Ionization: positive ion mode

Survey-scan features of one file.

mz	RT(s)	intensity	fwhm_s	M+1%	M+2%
223.984	866	4.5e1	6	-	-
100.012	866	2.3e1	12	-	-
672.654	866	1.5e1	6	-	-
154.966	866	1.3e1	7	-	-
377.322	866	1.1e1	5	-	-
145.952	867	2.9e1	6	-	-
101.507	867	1.5e1	9	-	-
115.965	867	3.1e1	6	-	-
142.990	867	2.7e1	15	-	-
606.589	867	2.2e1	6	-	-
355.284	868	2.7e1	3	-	-
538.528	868	2.1e1	8	-	-
635.640	868	1.3e1	5	-	-
690.676	868	1.3e1	5	-	-
141.982	868	4.6e1	7	-	-
589.557	868	1.2e1	5	-	-
634.623	869	2.1e1	5	-	-
554.556	869	2.1e1	10	-	-
662.633	869	1.4e1	4	-	-
558.491	869	1.3e1	5	-	-
100.010	869	2.0e1	19	-	-
619.605	869	1.9e1	6	-	-
605.578	869	1.4e1	6	-	-
536.510	870	2.7e1	4	-	-
620.603	870	2.3e1	5	-	-
144.980	870	2.0e1	9	-	-
596.609	870	1.4e1	5	-	-
356.278	870	1.2e1	5	-	-
223.989	870	5.0e1	8	-	-
311.258	870	2.0e1	6	-	-
244.881	870	1.1e1	4	-	-
604.578	871	2.4e1	5	-	-
548.528	871	2.0e1	5	-	-
527.243	871	1.2e1	3	-	-
550.529	871	2.3e1	6	-	-
565.551	871	1.5e1	6	-	-
142.989	872	2.7e1	4	-	-
636.623	872	2.3e1	5	-	-
110.018	872	1.9e1	10	-	-
496.479	872	3.1e1	9	-	-
578.564	872	2.7e1	4	-	-
580.568	872	2.5e1	6	-	-
553.548	872	1.4e1	7	-	-
113.964	872	1.2e1	13	-	-
141.982	873	4.7e1	7	-	-
506.465	873	2.8e1	7	-	-
115.963	873	2.8e1	6	-	-
466.432	873	2.6e1	4	-	-
466.263	873	2.3e1	4	-	-
588.532	873	1.7e1	5	-	-
484.483	873	1.4e1	5	-	-
101.009	873	1.4e1	4	-	-
494.462	873	3.3e1	6	-	-
536.519	873	2.7e1	5	-	-
610.626	873	2.1e1	4	-	-
141.954	873	2.1e1	7	-	-
678.663	873	1.5e1	5	-	-
540.549	874	2.4e1	6	-	-
101.503	874	1.2e1	5	-	-
468.439	874	2.9e1	6	-	-
101.068	874	2.7e1	4	-	-
546.485	874	1.8e1	3	-	-
664.665	874	1.7e1	2	-	-
482.456	875	3.3e1	6	-	-
508.482	875	2.8e1	5	-	-
554.553	875	2.6e1	4	-	-
490.435	876	2.1e1	5	-	-
527.233	876	2.1e1	5	-	-
648.646	876	1.8e1	5	-	-
618.596	876	1.8e1	3	-	-
537.513	876	1.7e1	4	-	-
137.964	876	1.4e1	4	-	-
245.879	876	2.8e1	5	-	-
622.617	876	2.4e1	5	-	-
507.465	876	1.6e1	6	-	-
594.581	877	3.1e1	5	-	-
532.488	877	2.6e1	5	-	-
244.883	877	1.4e1	5	-	-
158.953	877	1.1e1	5	-	-
553.556	877	1.4e1	3	-	-
575.405	877	1.1e1	3	-	-
506.465	878	3.2e1	3	-	-
145.954	878	2.8e1	15	-	-
646.626	878	1.7e1	4	-	-
662.647	878	1.5e1	5	-	-
600.545	878	1.3e1	6	-	-
580.579	878	3.3e1	6	46	-
510.497	878	2.8e1	3	-	-
593.590	878	1.6e1	3	-	-
140.994	879	5.5e1	9	-	-
494.475	879	4.2e1	11	-	-
533.493	879	1.8e1	6	-	-
572.508	879	1.6e1	5	-	-
312.251	879	1.5e1	10	-	-
569.586	879	1.4e1	4	-	-
536.502	879	3.6e1	7	-	-
468.452	879	3.3e1	7	-	-
504.453	880	2.3e1	18	-	-
610.620	880	2.0e1	3	-	-
355.276	880	1.8e1	4	-	-
